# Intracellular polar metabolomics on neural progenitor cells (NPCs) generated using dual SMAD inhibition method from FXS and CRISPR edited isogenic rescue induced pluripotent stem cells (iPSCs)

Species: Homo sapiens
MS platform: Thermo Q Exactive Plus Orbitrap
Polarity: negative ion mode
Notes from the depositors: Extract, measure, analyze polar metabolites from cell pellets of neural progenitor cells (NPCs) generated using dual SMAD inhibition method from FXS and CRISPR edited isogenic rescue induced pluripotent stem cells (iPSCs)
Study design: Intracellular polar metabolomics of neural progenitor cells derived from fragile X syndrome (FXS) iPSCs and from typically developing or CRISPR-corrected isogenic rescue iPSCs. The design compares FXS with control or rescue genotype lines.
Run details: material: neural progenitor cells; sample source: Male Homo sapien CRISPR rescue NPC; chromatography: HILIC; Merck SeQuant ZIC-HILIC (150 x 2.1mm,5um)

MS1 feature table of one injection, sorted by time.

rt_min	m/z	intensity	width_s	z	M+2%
10.94	154.998	1.4e5	20	-	-
10.94	111.044	9.4e4	7	-	-
10.94	442.017	8.5e4	16	-	-
10.97	147.029	3.8e5	23	-	-
10.97	371.974	3.4e5	17	-	-
10.97	230.999	2.1e5	11	-	-
10.97	189.040	1.6e5	13	-	-
10.97	94.982	1.1e5	6	-	-
10.97	76.990	1.1e5	13	-	-
10.97	75.993	8.6e4	11	-	-
10.99	74.992	5.2e5	30	-	-
10.99	522.942	2.8e5	11	1	12
10.99	493.946	1.8e5	9	2	-
10.99	126.988	1.5e5	13	-	-
10.99	103.002	1.4e5	72	-	-
10.99	250.986	1.4e5	14	-	-
10.99	300.950	1.2e5	17	-	-
10.99	293.997	2.2e5	18	-	-
11.01	149.046	3.9e5	29	-	-
11.01	184.062	3.6e5	7	-	-
11.01	133.040	3.3e5	7	-	-
11.01	213.089	3.1e5	6	-	-
11.01	228.089	2.8e5	3	-	-
11.01	188.057	2.6e5	6	-	-
11.01	183.066	2.4e5	6	-	-
11.01	212.988	2.4e5	11	-	-
11.01	225.089	2.2e5	4	-	-
11.01	135.055	2.1e5	6	-	-
11.01	204.088	2.1e5	4	-	-
11.01	191.103	1.9e5	11	-	-
11.01	212.093	1.8e5	6	-	-
11.01	155.035	1.8e5	6	-	-
11.01	177.041	1.7e5	6	-	-
11.01	229.084	1.6e5	3	-	-
11.01	156.056	1.6e5	7	-	-
11.01	243.100	1.5e5	5	-	-
11.01	602.907	1.4e5	13	-	-
11.01	392.904	1.3e5	13	1	13
11.01	126.018	1.3e5	9	-	-
11.01	191.036	1.3e5	9	-	-
11.01	223.073	1.3e5	4	-	-
11.01	224.093	1.1e5	6	-	-
11.01	153.066	1.1e5	24	-	-
11.01	135.019	1.0e5	9	-	-
11.01	232.084	1.0e5	3	-	-
11.01	153.029	9.5e4	20	-	-
11.04	402.995	3.7e5	12	-	-
11.04	130.997	1.7e5	20	-	-
11.04	252.960	1.2e5	10	-	-
11.04	194.027	1.1e5	16	-	-
11.04	449.952	8.3e4	21	-	-
11.06	191.011	7.4e5	20	-	-
11.06	96.976	6.1e5	6	-	-
11.06	134.053	1.9e5	6	-	-
11.06	542.928	1.1e5	13	1	-
11.06	168.990	1.0e5	14	-	-
11.09	104.024	1.1e5	6	-	-
11.09	178.050	1.0e5	10	-	-
11.09	95.060	8.7e4	9	-	-
11.11	191.104	1.4e5	9	-	-
11.11	171.077	1.0e5	42	-	-
11.11	134.096	8.7e4	9	-	-
11.11	262.057	2.2e5	14	1	-
11.13	157.013	7.1e5	10	-	-
11.13	205.035	3.0e5	17	-	-
11.13	146.024	9.6e4	42	-	-
11.13	208.061	9.1e4	10	-	-
11.13	176.935	8.8e4	13	-	-
11.16	97.028	8.9e5	24	-	-
11.16	236.903	9.5e4	18	-	-
11.16	360.971	1.2e5	16	-	-
11.18	604.071	2.2e5	11	1	-
11.18	254.913	1.9e5	21	-	-
11.18	253.924	1.6e5	22	-	-
11.18	314.880	1.2e5	17	-	-
11.19	398.956	2.4e5	13	1	-
11.19	244.046	1.6e5	14	-	-
11.19	236.910	1.0e5	23	-	-
11.20	191.028	3.3e5	13	-	-
11.20	502.930	2.6e5	23	1	-
11.20	158.046	1.9e5	16	-	-
11.20	183.067	1.9e5	33	-	-
11.20	133.059	1.5e5	16	-	-
11.20	205.073	1.3e5	16	-	-
11.20	348.912	1.2e5	19	-	-
11.20	142.040	1.2e5	7	-	-
11.20	89.013	1.2e5	11	-	-
11.20	155.035	9.8e4	10	-	-
11.20	117.045	8.4e4	11	-	-
11.23	134.035	7.8e5	13	-	-
11.23	330.902	5.2e5	24	1	12
11.23	107.024	4.9e5	13	-	-
11.23	108.019	4.7e5	13	-	-
11.23	110.035	4.0e5	33	-	-
11.23	160.051	3.3e5	13	-	-
11.23	173.046	3.2e5	13	-	-
11.23	116.024	2.6e5	9	-	-
11.23	201.078	2.4e5	11	-	-
11.23	134.051	2.1e5	17	-	-
11.23	188.057	2.1e5	13	-	-
11.23	150.030	1.9e5	13	-	-
11.23	120.019	1.9e5	9	-	-
11.23	178.061	1.6e5	13	-	-
11.23	174.066	1.6e5	16	-	-
11.23	200.094	1.5e5	13	-	-
11.23	200.057	1.5e5	16	-	-
11.23	134.071	1.5e5	34	-	-
11.23	255.100	1.3e5	8	-	-
11.23	132.019	1.3e5	10	-	-
11.23	109.003	1.3e5	26	-	-
11.23	162.077	1.2e5	10	-	-
11.23	191.056	1.2e5	10	-	-
11.23	203.093	1.2e5	16	-	-
11.23	138.030	1.1e5	9	-	-
11.23	165.077	1.1e5	11	-	-
11.23	314.888	1.1e5	29	-	-
11.23	426.890	1.1e5	17	-	-
11.23	176.046	1.1e5	11	-	-
11.23	157.030	1.1e5	16	-	-
11.23	172.051	1.1e5	7	-	-
11.23	104.024	1.0e5	6	-	-
11.23	190.934	9.9e4	11	-	-
11.23	213.078	9.4e4	7	-	-
11.23	98.035	9.4e4	7	-	-
11.23	191.093	9.2e4	11	-	-
11.23	185.046	9.1e4	17	-	-
11.23	75.993	9.1e4	16	-	-
11.23	177.041	8.6e4	6	-	-
11.25	372.858	2.1e5	21	-	-
11.25	408.879	1.5e5	19	1	14
11.25	254.921	1.2e5	20	-	-
11.25	175.946	1.1e5	16	-	-
11.25	76.003	9.4e4	7	-	-
11.26	390.869	2.7e5	22	1	17
11.28	294.881	3.0e5	21	-	-
11.28	230.530	1.6e5	10	-	-
11.28	521.958	1.2e5	17	-	-
11.30	135.066	1.1e5	11	-	-
11.30	165.018	1.0e5	14	-	-
11.30	139.003	9.5e4	7	-	-
11.30	313.891	1.8e5	21	-	-
11.32	286.068	8.4e5	10	1	-
11.32	503.947	3.1e5	13	1	12
11.32	134.040	2.5e5	7	-	-
11.32	235.913	2.3e5	17	-	-
11.32	132.041	1.2e5	16	-	-
11.32	251.970	1.1e5	14	-	-
11.32	287.052	8.4e4	11	-	-
11.32	176.943	8.3e4	7	-	-
11.37	251.470	4.8e5	12	-	-
11.37	191.028	2.4e5	10	-	-
11.37	154.998	2.3e5	13	-	-
11.37	174.012	1.5e5	11	-	-
11.37	116.070	1.2e5	219	-	-
11.40	133.040	3.4e5	12	-	-
11.40	173.082	2.9e5	13	-	-
11.40	135.066	1.7e5	17	-	-
11.40	158.071	1.6e5	20	-	-
11.40	240.089	1.3e5	18	-	-
11.40	167.034	1.1e5	249	-	-
11.40	176.082	1.1e5	10	-	-
11.40	137.060	9.3e4	11	-	-
11.40	190.050	9.0e4	7	-	-
11.40	272.089	8.4e4	20	-	-
11.42	134.053	2.4e5	20	-	-
11.42	354.044	9.0e4	16	-	-
11.44	245.030	2.2e5	16	-	-
11.44	122.975	9.9e4	40	-	-
11.47	228.089	1.8e5	30	-	-
11.47	161.008	1.6e5	12	-	-
11.47	170.045	1.1e5	85	-	-
11.49	118.040	8.2e5	20	-	-
11.49	133.051	7.9e5	10	-	-
11.49	92.024	7.9e5	22	-	-
11.49	136.050	7.4e5	20	-	-
11.49	130.040	6.4e5	20	-	-
11.49	108.019	4.6e5	7	-	-
11.49	124.050	4.4e5	20	-	-
11.49	189.077	3.8e5	19	-	-
11.49	187.062	3.5e5	13	-	-
11.49	149.046	3.4e5	20	-	-
11.49	146.035	2.9e5	19	-	-
11.49	119.024	2.8e5	13	-	-
11.49	164.046	2.6e5	19	-	-
11.49	116.024	2.5e5	12	-	-
11.49	158.046	2.3e5	12	-	-
11.49	210.078	2.3e5	19	-	-
11.49	152.045	2.2e5	19	-	-
11.49	108.038	2.1e5	20	-	-
11.49	123.019	1.9e5	13	-	-
11.49	174.066	1.7e5	20	-	-
11.49	166.061	1.7e5	19	-	-
11.49	134.071	1.7e5	19	-	-
11.49	119.060	1.6e5	20	-	-
11.49	108.055	1.6e5	22	-	-
11.49	89.013	1.6e5	10	-	-
11.49	212.094	1.5e5	17	-	-
11.49	200.057	1.5e5	19	-	-
11.49	161.082	1.4e5	13	-	-
11.49	191.057	1.4e5	20	-	-
11.49	138.030	1.3e5	19	-	-
11.49	211.073	1.3e5	24	-	-
11.49	165.040	1.2e5	20	-	-
11.49	164.082	1.2e5	19	-	-
11.49	200.094	1.2e5	20	-	-
11.49	96.055	1.2e5	20	-	-
11.49	140.045	1.1e5	12	-	-
11.49	76.003	1.1e5	9	-	-
11.49	199.073	1.0e5	13	-	-
11.49	185.046	9.7e4	9	-	-
11.49	155.045	8.9e4	23	-	-
11.49	126.018	8.5e4	30	-	-
11.49	162.030	8.3e4	13	-	-
11.52	143.047	1.2e5	169	-	-
11.52	169.050	1.0e5	36	-	-
11.52	149.071	9.0e4	26	-	-
11.54	74.992	4.5e5	17	-	-
11.54	134.959	1.0e5	59	-	-
11.54	133.997	9.4e4	33	-	-
11.59	134.041	2.8e5	25	-	-
11.59	132.041	1.3e5	62	-	-
11.59	94.982	1.3e5	6	-	-
11.59	240.516	1.1e5	9	-	-
11.61	133.050	8.2e5	20	-	-
11.61	117.045	9.9e4	6	-	-
11.61	171.077	8.8e4	100	-	-
11.61	213.077	8.5e4	7	-	-
11.62	286.912	3.7e5	51	-	-
11.62	265.148	2.2e5	75	-	-
11.62	288.909	1.6e5	25	1	-
11.64	304.061	3.0e5	10	-	-
11.64	122.060	1.1e5	24	-	-
11.64	124.006	9.1e4	61	-	-
11.66	133.050	6.2e5	30	-	-
11.66	132.019	8.5e4	7	-	-
11.68	306.077	6.2e5	71	1	-
11.68	74.992	4.3e5	12	-	-
11.68	110.975	1.2e5	79	-	-
11.68	116.982	1.1e5	19	-	-
11.71	192.087	5.2e5	63	-	-
11.71	302.052	1.1e5	12	1	-
11.73	208.934	8.1e5	59	-	-
11.73	134.042	3.0e5	6	-	-
11.73	134.039	1.0e5	22	-	-
11.73	172.951	8.9e4	25	-	-
11.74	404.132	1.2e5	14	-	-
11.76	94.976	1.3e5	13	-	-
11.76	134.096	9.4e4	55	-	-
11.78	134.035	3.7e5	9	-	-
11.81	544.848	1.0e5	45	-	-
11.83	318.848	1.8e5	17	-	-
11.83	390.116	1.5e5	11	1	-
11.83	315.849	1.2e5	23	-	-
11.83	238.870	3.8e5	18	-	-
11.83	316.848	1.3e5	19	-	-
11.85	137.939	9.0e5	56	-	-
11.85	311.169	7.9e5	72	1	4
11.85	325.185	7.2e5	75	-	-
11.85	240.871	5.7e5	17	-	-
11.85	170.996	3.9e5	79	-	-
11.85	237.871	3.7e5	16	-	-
11.85	234.872	3.4e5	16	-	-
11.85	297.153	3.1e5	73	-	-
11.85	339.200	3.0e5	75	-	-
11.85	236.870	2.4e5	15	-	-
11.85	242.873	2.1e5	17	-	-
11.85	204.033	1.7e5	14	-	-
11.85	248.023	1.6e5	10	-	-
11.85	411.090	1.4e5	59	-	-
11.85	336.899	1.2e5	59	1	-
11.85	139.937	1.2e5	40	-	-
11.85	312.850	1.1e5	16	1	58
11.85	601.011	1.1e5	13	-	-
11.85	184.937	1.0e5	30	-	-
11.86	386.034	1.2e5	10	1	-
11.88	485.880	2.7e5	39	-	-
11.88	239.871	1.9e5	18	-	-
11.88	162.955	1.3e5	38	-	-
11.88	175.024	1.2e5	20	-	-
11.88	109.941	1.0e5	46	-	-
11.90	408.899	3.4e5	42	-	-
11.90	134.041	2.8e5	12	-	-
11.90	135.011	1.1e5	75	-	-
11.90	376.100	1.1e5	13	1	-
11.91	407.902	5.3e5	43	-	-
11.92	134.035	5.5e5	13	-	-
11.92	562.858	3.6e5	42	1	25
11.92	200.094	9.9e4	16	-	-
11.92	212.093	9.6e4	19	-	-
11.92	161.082	9.1e4	7	-	-
11.92	186.517	8.9e4	17	-	-
11.95	74.992	4.4e5	14	-	-
11.95	139.006	2.6e5	75	-	-
11.95	474.843	2.0e5	29	1	-
11.95	486.878	1.9e5	39	-	-
11.95	466.870	1.5e5	42	-	-
11.95	388.892	1.4e5	45	1	13
11.95	94.976	1.3e5	10	-	-
11.95	485.135	1.2e5	72	-	-
11.97	396.866	1.5e5	29	-	-
11.97	326.188	1.4e5	73	-	-
11.97	248.080	1.2e5	65	-	-
11.98	543.953	5.8e5	16	1	15
12.00	134.041	2.9e5	26	-	-
12.00	271.473	1.3e5	10	-	-
12.00	499.150	1.2e5	71	-	-
12.02	210.931	3.2e5	59	-	-
12.02	139.003	9.0e4	36	-	-
12.05	237.124	5.4e5	78	1	-
12.05	231.014	1.2e5	13	-	-
12.05	76.990	9.8e4	32	-	-
12.05	133.997	9.1e4	7	-	-
12.05	371.869	8.8e4	56	-	-
12.05	640.836	1.2e5	53	-	-
12.12	158.035	8.4e4	7	-	-
12.19	204.998	9.1e4	7	-	-
12.19	126.018	8.6e4	36	-	-
12.21	370.869	3.5e5	53	-	-
12.21	293.891	2.6e5	52	1	-
12.21	134.042	2.5e5	10	-	-
12.21	174.961	2.3e5	53	-	-
12.21	323.146	9.5e4	17	-	-
12.22	485.200	1.1e5	19	1	-
12.24	233.924	4.1e5	33	1	-
12.24	203.056	8.7e4	45	-	-
12.24	234.921	2.4e5	52	-	-
12.26	174.066	1.0e5	32	-	-
12.26	122.060	1.0e5	94	-	-
12.26	178.061	1.0e5	22	-	-
12.26	172.949	9.7e4	51	-	-
12.26	89.013	9.6e4	13	-	-
12.26	203.093	9.6e4	19	-	-
12.26	209.934	9.3e4	52	-	-
12.26	212.093	8.9e4	20	-	-
12.26	138.030	8.5e4	9	-	-
12.29	312.899	1.2e5	26	-	-
12.29	200.093	9.5e4	20	-	-
12.31	310.902	9.1e5	52	-	-
12.31	155.946	5.3e5	56	-	-
12.31	156.943	3.7e5	56	-	-
12.31	294.889	2.1e5	27	-	-
12.31	311.902	1.8e5	29	-	-
12.31	194.939	1.2e5	59	-	-
12.36	247.046	1.3e5	7	1	-
12.41	94.976	1.7e5	9	-	-
12.43	134.041	3.8e5	14	-	-
12.43	302.066	2.0e5	6	-	-
12.43	163.049	1.2e5	208	-	-
12.43	161.037	8.7e4	20	-	-
12.43	134.060	8.5e4	25	-	-
12.43	207.066	8.3e4	137	-	-
12.45	173.008	3.7e5	16	-	-
12.45	134.041	3.0e5	16	-	-
12.45	320.037	1.9e5	13	-	-
12.45	320.093	1.2e5	13	-	-
12.45	302.029	1.2e5	14	-	-
12.45	320.026	1.0e5	10	-	-
12.45	319.882	9.5e4	13	-	-
12.45	112.011	8.8e4	16	-	-
12.46	320.055	5.9e5	13	1	-
12.46	302.069	2.7e5	9	-	-
12.48	145.097	7.1e5	27	1	-
12.48	196.061	7.0e5	16	1	-
12.48	94.992	3.5e5	12	-	-
12.48	86.023	2.8e5	4	-	-
12.48	111.027	2.4e5	16	-	-
12.48	242.055	1.5e5	14	-	-
12.48	285.045	1.3e5	16	1	-
12.48	217.054	1.2e5	13	-	-
12.48	342.032	1.8e5	13	1	-
12.50	159.527	7.7e5	12	2	-
12.50	108.019	4.9e5	9	-	-
12.50	107.024	4.7e5	10	-	-
12.50	94.003	2.7e5	6	-	-
12.50	120.019	1.7e5	10	-	-
12.50	138.030	1.5e5	7	-	-
12.50	178.061	1.2e5	7	-	-
12.50	76.003	1.2e5	9	-	-
12.50	132.019	1.1e5	6	-	-
12.50	134.071	1.1e5	13	-	-
12.50	177.041	1.1e5	20	-	-
12.50	119.060	9.4e4	32	-	-
12.50	146.054	9.3e4	7	-	-
12.50	84.019	9.3e4	6	-	-
12.50	205.072	9.1e4	9	-	-
12.51	641.133	6.3e5	9	1	7
12.53	380.029	8.7e5	13	1	2
12.53	663.116	5.7e5	10	1	5
12.53	172.061	4.8e5	14	-	-
12.53	128.526	2.3e5	13	-	-
12.53	80.016	1.9e5	16	-	-
12.53	441.985	1.9e5	12	-	-
12.53	328.048	1.3e5	16	-	-
12.53	75.513	1.1e5	16	-	-
12.53	161.082	9.7e4	7	-	-
12.53	358.010	8.5e4	14	-	-
12.53	424.036	4.5e5	16	-	-
12.53	362.019	4.1e5	13	1	-
12.53	440.009	1.2e5	16	1	-
12.55	342.044	5.7e5	20	-	-
